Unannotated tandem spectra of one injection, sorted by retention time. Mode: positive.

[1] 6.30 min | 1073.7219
{"mass_to_charge": [183.113,227.171,267.167,283.202,395.263,396.267,398.266,409.279,547.828,549.360,564.367,662.452,775.540,793.519,1056.709,1057.700,1058.704,1059.721], "abundance": [15.1,10.7,21.4,19.4,35.0,10.7,12.4,12.1,16.0,21.5,12.7,21.2,12.7,10.7,100.0,62.0,18.9,12.1]}

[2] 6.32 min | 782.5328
{"mass_to_charge": [196.136,310.241,370.752,400.248,553.801,557.363,569.407,570.860,681.456,702.610,713.478,714.472,719.496,750.507,751.525,752.526,753.530,782.538], "abundance": [1.2,1.4,1.6,1.5,1.1,1.6,1.8,1.8,1.5,1.5,1.3,1.5,1.5,5.2,2.4,9.9,5.4,100.0]}

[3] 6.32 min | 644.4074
{"mass_to_charge": [100.111,101.117,198.112,211.142,308.198,311.195,325.712,341.727,343.221,440.788,567.378,592.881,593.381,628.399,628.894,629.401,637.401,644.411], "abundance": [74.8,21.8,29.9,22.2,29.8,26.9,56.7,29.4,19.7,36.0,24.5,62.5,20.4,35.3,35.4,25.8,21.7,100.0]}

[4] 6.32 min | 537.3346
{"mass_to_charge": [133.102,168.978,171.069,186.081,199.056,232.127,305.113,323.151,325.164,326.163,386.234,489.285,534.370,537.339], "abundance": [7.4,6.8,6.7,11.4,7.0,7.5,6.8,8.4,11.4,5.1,5.3,4.6,7.5,100.0]}

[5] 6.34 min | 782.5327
{"mass_to_charge": [131.083,137.092,190.125,196.129,213.131,371.169,553.804,599.423,610.308,619.833,681.475,713.470,750.509,751.504,752.525,753.526,769.804,782.537], "abundance": [1.2,1.2,1.1,1.2,1.2,1.1,1.0,1.1,1.3,1.2,1.6,1.3,3.2,2.5,6.8,2.8,1.2,100.0]}

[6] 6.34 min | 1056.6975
{"mass_to_charge": [114.054,168.098,183.114,267.169,282.182,283.198,296.194,298.215,395.264,396.266,409.282,549.365,551.383,662.447,775.548,1042.696,1043.691,1056.707], "abundance": [14.8,15.5,18.0,18.3,38.3,21.5,11.7,12.9,56.4,20.0,25.7,28.3,14.3,25.5,13.2,45.1,16.8,100.0]}

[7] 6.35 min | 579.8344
{"mass_to_charge": [158.121,168.102,186.109,227.169,281.179,325.158,325.677,366.189,399.280,412.285,494.282,495.284,495.793,499.272,576.404,577.387,577.823,579.835], "abundance": [79.8,66.7,74.4,47.3,62.8,41.1,45.7,37.2,47.3,38.8,76.0,78.3,47.3,45.0,52.7,46.5,47.3,100.0]}

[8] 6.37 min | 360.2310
{"mass_to_charge": [91.053,135.043,143.051,147.078,158.073,173.098,191.108,192.111,261.152,339.183,358.204,358.262,360.234], "abundance": [30.2,22.7,19.6,29.2,27.1,35.4,100.0,24.1,24.1,19.9,40.9,18.9,96.2]}

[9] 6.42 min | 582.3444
{"mass_to_charge": [96.931,156.100,186.113,312.163,351.296,423.286,438.711,462.233,494.779,495.276,495.779,532.307,578.841,579.333,579.842,580.341,580.836,582.352], "abundance": [22.2,27.5,51.7,21.1,21.1,20.1,20.8,20.4,20.1,32.8,27.8,20.8,49.0,56.0,66.6,75.7,100.0,70.7]}

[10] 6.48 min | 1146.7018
{"mass_to_charge": [168.105,494.299,717.416,1064.665,1078.677,1079.663,1080.691,1126.688,1141.704,1142.695,1143.697,1144.688,1146.704], "abundance": [6.9,4.8,7.8,4.7,5.0,4.8,7.3,7.2,19.5,16.6,8.7,5.6,100.0]}

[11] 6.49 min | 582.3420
{"mass_to_charge": [137.091,158.118,169.123,186.112,254.110,281.185,299.187,309.663,335.118,412.281,413.320,495.293,551.396,578.828,579.340,579.839,580.339,580.841], "abundance": [26.4,33.9,44.3,87.4,33.9,57.7,30.1,27.6,25.5,44.8,31.4,50.6,26.8,30.9,83.6,100.0,89.5,42.7]}

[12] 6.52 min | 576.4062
{"mass_to_charge": [168.104,186.111,201.039,233.188,283.205,399.290,409.301,412.278,427.190,494.230,495.275,495.781,559.390,572.837,573.856,573.974,574.360,574.863], "abundance": [8.5,17.2,9.1,14.7,11.3,13.9,9.3,10.6,8.6,9.4,11.4,16.4,10.6,12.9,97.3,11.0,100.0,36.6]}

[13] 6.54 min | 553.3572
{"mass_to_charge": [114.092,128.107,142.085,156.101,158.118,183.149,186.112,187.115,211.144,227.173,296.195,299.194,338.244,339.248,409.281,412.282,413.284,522.362], "abundance": [6.0,6.2,4.8,9.2,17.7,11.9,64.8,6.7,8.3,5.5,7.5,9.1,20.7,5.3,6.9,100.0,22.6,15.7]}

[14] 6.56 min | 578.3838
{"mass_to_charge": [121.061,168.104,186.113,217.156,257.182,281.188,361.150,367.264,381.149,479.253,495.285,496.287,496.779,538.276,559.377,574.854,576.404,578.379], "abundance": [26.7,46.6,72.1,29.9,25.1,46.6,27.9,27.9,24.7,24.7,47.8,29.9,42.6,26.3,45.0,100.0,55.0,37.8]}

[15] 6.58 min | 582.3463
{"mass_to_charge": [168.100,186.115,188.122,281.184,317.205,338.273,412.275,473.301,494.298,495.779,496.277,496.772,529.544,578.838,579.338,579.840,580.336,580.837], "abundance": [40.9,70.9,40.9,31.0,34.0,28.6,36.5,29.6,38.9,45.8,37.9,48.3,29.6,73.9,49.3,69.0,67.5,100.0]}

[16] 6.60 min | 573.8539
{"mass_to_charge": [158.117,168.101,186.112,281.183,296.180,394.236,414.779,415.756,421.759,520.825,570.852,571.352,571.854,573.859], "abundance": [6.0,6.6,16.4,6.1,9.2,5.4,4.1,7.1,4.8,4.1,100.0,90.7,56.2,30.8]}

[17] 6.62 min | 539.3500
{"mass_to_charge": [155.064,186.084,193.084,199.055,325.164,326.164,537.339,539.354], "abundance": [6.0,4.3,4.4,4.0,31.6,11.3,100.0,32.9]}

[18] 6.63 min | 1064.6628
{"mass_to_charge": [267.164,283.207,395.256,571.865,630.270,777.550,1043.701,1064.670], "abundance": [3.0,4.4,5.2,3.2,3.8,3.6,5.2,100.0]}

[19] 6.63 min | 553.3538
{"mass_to_charge": [114.090,128.106,156.101,158.118,183.148,186.113,187.114,211.143,227.174,296.195,299.197,338.243,409.279,412.281,413.283,414.287,522.363,523.368], "abundance": [4.7,9.2,4.7,11.3,5.3,53.5,7.5,10.5,4.1,5.4,4.5,24.6,5.3,100.0,27.8,4.8,14.4,4.2]}

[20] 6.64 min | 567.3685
{"mass_to_charge": [158.117,168.102,186.112,281.190,296.181,296.681,316.688,330.210,336.218,365.730,366.228,380.234,392.183,411.227,412.279,421.214,486.799,506.300], "abundance": [40.9,65.5,100.0,36.1,44.3,22.1,24.2,48.2,23.3,29.4,38.6,39.3,23.5,31.3,22.4,27.6,32.0,25.1]}

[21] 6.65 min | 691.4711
{"mass_to_charge": [128.107,156.101,165.142,183.150,184.153,199.145,211.144,212.146,225.158,281.181,282.185,296.196,312.227,338.242,339.247,409.283,528.840,691.474], "abundance": [5.7,8.3,6.1,21.0,5.4,4.1,36.4,10.1,6.2,5.6,3.9,8.0,4.6,19.5,4.4,8.0,3.9,100.0]}

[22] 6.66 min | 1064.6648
{"mass_to_charge": [168.101,267.173,453.212,549.364,552.384,1042.702,1044.685,1059.724,1060.737,1061.709,1064.671], "abundance": [5.8,4.8,5.5,8.4,7.9,6.6,5.2,7.9,8.9,8.7,100.0]}

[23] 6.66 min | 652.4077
{"mass_to_charge": [100.112,146.118,166.085,170.115,293.190,315.228,325.710,326.211,330.201,335.124,343.222,440.789,644.411,644.914,645.401,648.899,649.399,649.894], "abundance": [100.0,22.1,17.5,22.2,17.9,18.4,27.1,19.1,18.2,38.4,35.5,20.7,30.5,29.6,22.9,56.7,22.8,18.6]}

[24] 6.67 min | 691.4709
{"mass_to_charge": [126.055,128.106,156.101,183.149,197.160,199.145,211.144,212.146,213.152,281.186,293.189,296.198,312.225,338.245,339.244,528.843,689.384,691.475], "abundance": [5.8,4.4,9.2,29.3,5.3,5.2,43.8,5.4,4.6,6.9,4.8,7.0,9.1,34.3,4.5,4.8,4.5,100.0]}

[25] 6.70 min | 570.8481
{"mass_to_charge": [124.111,158.118,168.102,186.112,281.182,296.177,330.207,380.235,394.235,394.740,410.194,415.752,421.759,464.298,486.296,520.824,521.330,570.851], "abundance": [3.1,7.0,10.0,9.9,3.2,3.1,2.8,3.9,8.3,4.0,2.3,2.3,2.9,4.4,4.0,4.8,4.6,100.0]}

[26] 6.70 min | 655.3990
{"mass_to_charge": [100.112,146.119,156.136,170.119,198.112,311.198,315.230,325.702,343.223,344.222,596.860,597.371,628.396,644.411,644.910,645.419,652.403,655.403], "abundance": [27.0,4.1,3.4,4.8,5.4,5.1,3.1,2.8,8.2,2.7,3.6,3.8,5.4,7.7,7.2,3.2,3.4,100.0]}

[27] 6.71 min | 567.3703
{"mass_to_charge": [158.116,168.099,186.112,281.186,296.182,330.214,330.710,344.209,346.209,394.240,394.747,410.201,415.749,416.253,486.290,506.306,563.328,563.866], "abundance": [63.0,37.6,100.0,37.3,63.0,92.6,36.6,39.6,33.8,34.4,36.0,37.6,45.0,29.9,31.2,52.1,32.5,37.3]}

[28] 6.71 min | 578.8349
{"mass_to_charge": [133.090,158.115,173.134,177.114,186.111,281.185,295.131,297.177,329.705,367.261,389.229,494.284,495.295,550.318,551.387,559.383,576.406,578.834], "abundance": [22.3,33.0,28.2,22.3,55.3,40.6,26.5,30.6,24.7,25.1,24.4,32.6,21.3,22.0,32.0,23.7,39.2,100.0]}

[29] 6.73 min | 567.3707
{"mass_to_charge": [158.116,168.103,186.113,281.188,296.178,316.684,330.209,335.118,344.209,353.216,365.730,380.226,394.726,412.282,414.282,421.749,506.292,534.268], "abundance": [22.0,37.5,100.0,30.1,21.4,22.9,36.6,28.1,33.3,22.2,51.5,21.4,20.2,32.8,20.7,25.6,20.2,20.4]}

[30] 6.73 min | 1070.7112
{"mass_to_charge": [183.110,266.193,282.179,283.201,298.216,312.225,395.263,409.278,549.366,550.371,662.446,663.447,1056.704,1057.708,1058.707,1065.680,1066.675,1070.719], "abundance": [14.7,8.5,19.5,10.5,11.7,8.8,27.3,24.6,16.7,16.1,22.4,10.4,100.0,43.5,19.7,20.3,14.8,11.9]}

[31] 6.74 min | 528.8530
{"mass_to_charge": [114.055,168.102,183.110,186.109,213.161,242.134,267.171,282.180,283.200,296.195,366.734,367.260,395.264,422.775,423.286,472.314,479.317,528.858], "abundance": [18.0,28.7,16.9,14.0,35.1,11.1,8.7,9.2,31.6,15.5,12.9,8.6,8.8,11.4,9.0,26.3,19.8,100.0]}

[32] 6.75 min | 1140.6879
{"mass_to_charge": [156.105,162.067,308.200,571.352,616.317,617.351,622.366,1041.651,1078.664,1079.672,1095.646,1138.749,1140.698], "abundance": [6.4,5.2,4.3,4.9,6.2,4.2,4.8,7.7,6.5,4.5,4.9,14.4,100.0]}

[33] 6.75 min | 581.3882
{"mass_to_charge": [158.116,158.134,175.021,186.116,218.053,231.091,335.124,337.219,338.696,388.715,423.732,472.307,494.280,496.274,496.784,552.404,579.334,579.838], "abundance": [31.1,28.7,28.2,43.6,37.3,30.2,34.5,27.8,30.6,53.6,29.2,28.2,45.0,54.6,40.7,28.7,67.5,100.0]}

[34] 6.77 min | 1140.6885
{"mass_to_charge": [311.252,343.232,365.210,576.503,616.329,656.370,662.439,663.389,667.270,955.576,1040.624,1078.686,1080.680,1094.669,1095.671,1110.624,1138.749,1140.694], "abundance": [4.2,5.4,6.8,3.9,6.2,4.8,3.7,4.2,6.0,3.5,6.5,8.3,6.0,5.6,3.7,4.0,18.6,100.0]}

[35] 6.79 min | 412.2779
{"mass_to_charge": [105.076,114.088,131.085,158.119,186.112,187.113,191.104,278.139,299.198,317.725,378.218,412.277], "abundance": [7.2,6.4,8.4,21.8,75.5,16.5,7.9,7.2,11.0,7.4,5.8,100.0]}

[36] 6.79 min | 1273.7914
{"mass_to_charge": [211.143,212.092,212.150,297.181,308.196,309.196,329.206,330.209,356.252,357.254,394.232,424.280,425.283,521.333,522.335,523.344,553.358,1273.799], "abundance": [24.4,5.9,6.6,23.4,30.9,6.5,25.7,10.3,13.8,8.1,17.3,57.5,15.0,100.0,37.6,11.0,9.6,49.5]}

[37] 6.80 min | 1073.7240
{"mass_to_charge": [168.100,183.110,267.174,282.182,283.200,296.196,395.265,396.270,409.274,547.827,549.362,662.446,663.444,1056.703,1057.709,1058.710,1070.720,1071.722], "abundance": [9.9,11.3,16.4,17.9,17.1,10.2,22.8,10.6,12.1,10.9,18.5,16.8,16.2,100.0,84.1,32.7,29.3,13.0]}

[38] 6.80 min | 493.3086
{"mass_to_charge": [142.088,155.067,173.128,186.111,191.101,290.175,357.654,365.146,383.166,401.165,419.167,421.172,424.172,434.737,437.193,447.212,493.311], "abundance": [5.4,6.0,6.5,6.6,9.4,5.1,7.1,6.7,4.7,5.7,9.9,7.6,4.7,7.4,5.4,8.2,100.0]}

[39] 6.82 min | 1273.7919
{"mass_to_charge": [198.112,211.144,214.142,293.185,297.181,308.196,309.202,329.205,356.256,394.232,424.281,425.280,521.332,522.336,523.337,553.355,554.365,1273.802], "abundance": [5.9,13.6,5.5,7.6,11.2,22.8,5.8,18.5,13.5,26.1,44.1,10.7,100.0,30.1,7.6,15.4,5.7,43.6]}

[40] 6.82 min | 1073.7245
{"mass_to_charge": [156.104,168.101,267.168,282.180,283.201,395.264,396.266,409.283,547.831,548.326,549.365,621.427,662.445,1056.703,1057.704,1058.708,1070.709,1071.723], "abundance": [17.2,15.2,24.7,17.5,19.8,55.9,17.5,26.5,15.7,15.8,26.4,20.9,17.9,100.0,67.0,24.7,15.7,16.4]}

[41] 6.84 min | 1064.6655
{"mass_to_charge": [156.105,168.098,212.153,225.156,280.176,397.287,436.285,540.827,541.330,549.355,551.361,564.382,662.457,1042.709,1043.694,1044.686,1059.711,1064.670], "abundance": [1.5,1.5,1.2,1.7,1.1,1.1,1.5,2.7,2.3,2.3,1.6,1.2,1.2,2.0,3.6,2.0,2.3,100.0]}

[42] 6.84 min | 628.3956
{"mass_to_charge": [264.153,317.209,335.124,443.255,625.275,625.391,626.393,626.872], "abundance": [4.0,8.2,27.8,4.3,6.1,100.0,52.8,4.4]}

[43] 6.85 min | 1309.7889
{"mass_to_charge": [198.109,904.496,1141.705,1224.755,1225.747,1227.735,1304.830,1305.809,1306.812,1309.798], "abundance": [4.0,4.1,2.8,6.5,6.2,3.3,3.8,3.3,4.0,100.0]}

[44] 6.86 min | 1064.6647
{"mass_to_charge": [114.052,183.112,281.186,282.182,283.199,395.264,396.261,540.819,541.320,547.837,915.398,1042.688,1043.687,1044.694,1045.691,1046.704,1060.716,1064.672], "abundance": [1.8,1.6,1.7,1.4,1.8,1.8,1.2,2.4,1.5,1.6,1.2,2.0,4.7,2.7,1.3,1.2,1.3,100.0]}

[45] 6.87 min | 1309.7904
{"mass_to_charge": [308.191,393.247,843.497,1224.738,1225.745,1278.748,1305.823,1306.829,1309.798], "abundance": [3.0,3.3,3.3,4.1,5.3,5.6,5.7,6.8,100.0]}

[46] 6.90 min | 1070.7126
{"mass_to_charge": [156.106,213.160,267.167,282.183,283.197,395.265,409.283,508.344,547.824,549.366,662.448,1056.701,1057.705,1058.707,1065.674,1066.678,1067.685,1070.725], "abundance": [21.7,20.7,22.5,23.6,16.1,53.4,16.3,22.8,15.4,35.9,25.4,100.0,68.1,32.3,17.2,34.3,34.7,31.3]}

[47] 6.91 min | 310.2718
{"mass_to_charge": [91.054,149.023,151.110,205.085,265.252,266.253,282.274,293.210,310.273], "abundance": [21.5,100.0,4.8,9.7,8.1,4.9,5.4,5.5,41.0]}

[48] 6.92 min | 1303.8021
{"mass_to_charge": [100.112,198.112,252.139,266.137,293.186,307.193,308.197,309.203,393.239,395.251,438.293,491.283,492.291,496.330,523.325,549.375,591.373,1303.815], "abundance": [20.4,22.4,14.1,16.8,16.4,15.9,20.0,18.6,20.2,23.1,22.6,13.9,16.1,17.0,22.9,27.1,14.8,100.0]}

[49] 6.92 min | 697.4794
{"mass_to_charge": [100.114,343.235,351.191,361.227,372.160,383.211,388.176,404.256,432.699,539.840,549.881,613.383,667.484,671.372,672.381,673.356,674.870,697.481], "abundance": [5.6,6.0,7.8,5.2,5.2,4.7,5.3,6.7,7.1,5.9,5.6,4.7,6.7,12.8,6.6,7.7,9.9,100.0]}

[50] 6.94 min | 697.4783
{"mass_to_charge": [327.228,335.131,349.194,361.228,362.282,371.160,387.252,651.367,663.862,663.905,664.382,671.879,672.369,673.371,674.866,695.413,697.482], "abundance": [8.0,5.4,6.7,10.4,6.5,9.7,6.4,8.2,6.7,5.7,11.5,11.9,6.2,9.3,5.5,6.7,100.0]}

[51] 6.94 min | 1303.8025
{"mass_to_charge": [198.111,224.890,266.144,300.175,307.186,308.199,343.220,390.241,395.252,438.300,523.343,535.349,574.337,1142.688,1224.761,1300.812,1301.867,1303.809], "abundance": [15.1,11.5,14.5,12.5,21.1,23.9,12.0,16.9,13.3,20.3,18.3,16.3,11.6,14.8,11.5,12.3,12.5,100.0]}

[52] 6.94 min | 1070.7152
{"mass_to_charge": [128.106,142.086,156.100,183.109,282.176,298.210,395.261,409.273,549.360,550.357,662.443,775.526,1056.704,1057.707,1058.710,1066.678,1067.687,1070.720], "abundance": [15.7,14.5,17.8,15.4,18.7,19.1,44.0,28.6,31.8,16.8,26.5,24.2,100.0,94.6,48.9,18.7,15.1,31.3]}

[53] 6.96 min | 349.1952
{"mass_to_charge": [95.084,154.057,188.151,205.024,235.181,288.237,349.198], "abundance": [7.7,6.8,7.0,8.2,5.3,5.9,100.0]}

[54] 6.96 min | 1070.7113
{"mass_to_charge": [156.097,267.169,283.202,296.191,298.212,395.262,409.285,547.830,549.366,662.447,663.447,676.462,1056.705,1057.709,1058.707,1066.686,1067.680,1070.721], "abundance": [26.9,14.6,17.3,13.8,13.2,39.7,18.6,22.4,26.3,16.8,15.6,14.1,100.0,80.5,20.6,13.4,16.7,37.6]}

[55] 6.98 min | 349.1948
{"mass_to_charge": [185.133,347.248,349.198], "abundance": [8.0,5.1,100.0]}

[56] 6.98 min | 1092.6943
{"mass_to_charge": [186.114,371.168,409.277,541.844,547.827,548.325,550.379,565.049,570.862,571.344,1049.007,1070.724,1071.709,1072.699,1088.714,1092.704], "abundance": [3.9,3.5,2.9,4.5,3.3,7.6,3.0,4.3,3.9,3.0,4.1,2.8,2.6,5.3,4.3,100.0]}

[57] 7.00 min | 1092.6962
{"mass_to_charge": [156.100,283.202,371.167,375.157,403.246,547.833,571.371,726.935,916.011,1056.715,1071.716,1072.741,1088.727,1089.740,1091.127,1092.703], "abundance": [3.1,3.2,3.8,3.3,3.4,2.3,3.3,3.4,3.4,2.8,5.0,2.6,2.4,3.0,2.3,100.0]}

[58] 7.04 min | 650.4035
{"mass_to_charge": [100.111,162.112,198.112,292.187,311.195,333.706,335.125,336.127,343.219,448.785,504.846,600.881,601.381,628.896,636.393,636.901,644.410,644.913], "abundance": [12.5,11.0,7.8,15.8,9.8,16.4,100.0,32.8,9.4,8.5,7.0,8.9,6.9,7.1,9.6,11.9,32.1,16.2]}

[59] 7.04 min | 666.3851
{"mass_to_charge": [100.113,162.115,163.112,166.096,180.091,198.112,312.209,335.121,359.218,442.924,469.820,523.820,567.320,641.352,663.390,663.893,664.396,664.699], "abundance": [27.8,14.4,15.1,8.4,8.1,8.8,9.0,18.0,16.6,15.3,9.0,8.6,9.8,8.8,100.0,72.1,67.0,8.7]}

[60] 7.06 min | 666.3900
{"mass_to_charge": [100.110,162.113,169.083,183.095,195.131,198.112,284.160,335.125,350.266,351.094,359.224,548.333,655.975,662.896,663.393,663.893,664.398,666.397], "abundance": [8.0,13.0,9.6,6.9,6.9,15.2,7.9,17.6,7.3,7.6,8.7,10.7,7.6,8.9,100.0,75.5,33.3,8.6]}

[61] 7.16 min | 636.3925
{"mass_to_charge": [188.108,195.133,231.169,247.213,253.172,268.176,317.211,327.247,329.201,335.124,343.141,386.150,394.291,425.303,458.335,521.385,548.879,555.342], "abundance": [59.0,59.0,88.0,65.0,53.0,68.0,92.0,69.0,48.0,67.0,50.0,59.0,47.0,100.0,54.0,57.0,57.0,57.0]}

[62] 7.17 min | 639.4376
{"mass_to_charge": [100.111,156.098,184.097,268.174,308.197,311.194,325.710,343.221,440.790,504.337,535.352,555.873,567.372,576.863,592.881,593.379,628.396,639.440], "abundance": [44.3,13.5,13.6,16.5,34.3,24.7,14.8,14.5,43.3,15.4,16.4,24.4,16.6,29.8,100.0,25.7,46.3,48.9]}

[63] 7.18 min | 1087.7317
{"mass_to_charge": [156.101,168.103,409.278,411.224,423.720,547.835,548.328,548.833,549.331,549.366,549.844,554.848,555.346,677.466,1070.722,1071.721,1082.724,1084.759], "abundance": [60.4,25.7,19.7,27.7,20.7,25.3,22.3,31.0,25.3,22.0,22.7,39.7,47.7,33.3,100.0,93.7,20.7,27.0]}

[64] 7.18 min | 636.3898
{"mass_to_charge": [98.096,105.068,145.098,165.122,175.114,227.177,279.069,295.211,335.125,336.127,341.203,409.246,425.304,550.374,621.394,622.380,633.489,634.457], "abundance": [37.0,30.7,36.5,34.9,29.7,30.2,29.7,24.0,100.0,41.1,28.6,23.4,26.0,23.4,24.0,42.7,29.7,38.0]}

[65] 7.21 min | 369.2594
{"mass_to_charge": [105.075,121.100,123.119,123.135,131.086,137.058,163.145,171.098,172.103,181.158,182.160,185.031,189.116,325.680,327.201,345.208,346.207,367.296], "abundance": [8.7,15.6,6.1,8.4,7.9,6.2,11.9,11.6,6.4,100.0,22.6,6.2,10.8,8.0,14.8,10.1,9.1,6.1]}

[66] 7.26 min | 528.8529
{"mass_to_charge": [114.054,114.092,135.079,142.086,168.102,183.113,186.112,211.144,213.160,282.180,283.199,296.198,298.212,366.240,395.266,472.314,472.816,528.855], "abundance": [15.7,22.4,16.3,35.3,68.3,16.9,16.8,23.4,41.5,25.8,40.5,26.8,17.3,19.0,29.2,31.0,18.0,100.0]}

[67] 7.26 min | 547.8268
{"mass_to_charge": [140.105,168.104,186.114,196.132,197.138,198.112,330.699,343.201,352.206,357.195,392.734,401.750,415.263,441.283,442.926,469.267,534.343,547.829], "abundance": [7.8,11.9,4.5,6.2,5.2,5.3,6.4,5.9,4.5,5.3,6.4,4.4,3.9,5.6,6.6,6.7,6.4,100.0]}

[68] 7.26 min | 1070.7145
{"mass_to_charge": [156.101,227.174,281.184,282.183,283.200,395.266,409.281,547.827,548.334,549.364,550.367,563.376,662.446,663.449,1056.704,1057.713,1058.713,1070.725], "abundance": [20.0,12.1,17.0,10.1,17.6,29.9,26.0,10.3,12.7,16.9,13.8,13.5,22.6,10.3,81.2,28.1,18.3,100.0]}

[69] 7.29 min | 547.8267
{"mass_to_charge": [140.107,141.111,168.101,186.112,196.131,343.207,343.703,392.743,392.843,393.236,393.726,415.239,416.249,448.268,469.274,533.834,534.852,547.831], "abundance": [3.8,3.2,7.2,3.0,10.9,4.7,3.8,4.0,2.6,4.3,3.3,2.8,2.5,3.4,4.1,3.3,2.5,100.0]}

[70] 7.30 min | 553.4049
{"mass_to_charge": [129.067,145.103,185.129,186.110,215.136,281.187,311.165,317.186,410.201,412.280,426.299,447.265,518.300,521.244,550.360,551.261,551.351,551.828], "abundance": [25.9,34.6,38.1,31.1,23.1,29.0,39.9,40.2,24.8,37.8,27.3,35.7,25.5,30.4,28.0,30.1,100.0,46.9]}

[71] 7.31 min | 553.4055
{"mass_to_charge": [168.103,186.114,196.132,286.182,325.712,335.121,361.259,397.225,398.720,412.275,423.229,427.256,450.214,550.386,550.838,551.260,551.356,551.832], "abundance": [25.5,31.8,26.3,19.7,19.2,26.6,21.1,28.0,22.7,24.7,23.3,18.1,30.1,24.4,75.6,45.2,100.0,23.0]}

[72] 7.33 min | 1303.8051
{"mass_to_charge": [100.110,307.188,308.197,357.241,393.238,394.246,395.253,438.298,452.311,453.313,491.296,523.324,535.351,549.364,550.365,581.392,1301.830,1303.812], "abundance": [38.6,26.9,39.6,23.9,14.0,15.5,21.1,21.7,48.3,14.0,16.6,21.3,28.4,28.9,17.0,29.0,44.7,100.0]}

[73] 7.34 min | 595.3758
{"mass_to_charge": [184.078,200.108,259.151,295.155,307.152,335.125,459.215,488.799,527.235,537.253,547.827,563.376,564.364,565.235,566.258,592.359,592.870,595.381], "abundance": [5.4,5.5,6.9,6.7,5.0,5.8,6.2,6.8,6.7,5.7,12.0,5.5,5.4,4.9,4.2,6.8,5.5,100.0]}

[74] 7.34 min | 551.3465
{"mass_to_charge": [140.107,168.103,196.133,227.167,309.131,343.209,393.245,464.248,493.254,505.274,518.299,547.829,548.331,548.831,549.334,549.374,549.827,551.350], "abundance": [6.2,12.6,7.4,6.9,6.4,9.0,6.9,6.7,7.6,6.9,7.0,68.7,100.0,59.9,20.5,14.5,8.3,28.2]}

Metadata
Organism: Cyanobacteria
MS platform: maXis
Preparation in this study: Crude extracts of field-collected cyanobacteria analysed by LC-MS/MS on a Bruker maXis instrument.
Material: field-collected marine cyanobacteria crude extract
Method: maXis LC-MS/MS
Title: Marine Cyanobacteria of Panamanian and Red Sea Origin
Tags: cyanobacteria
Accession: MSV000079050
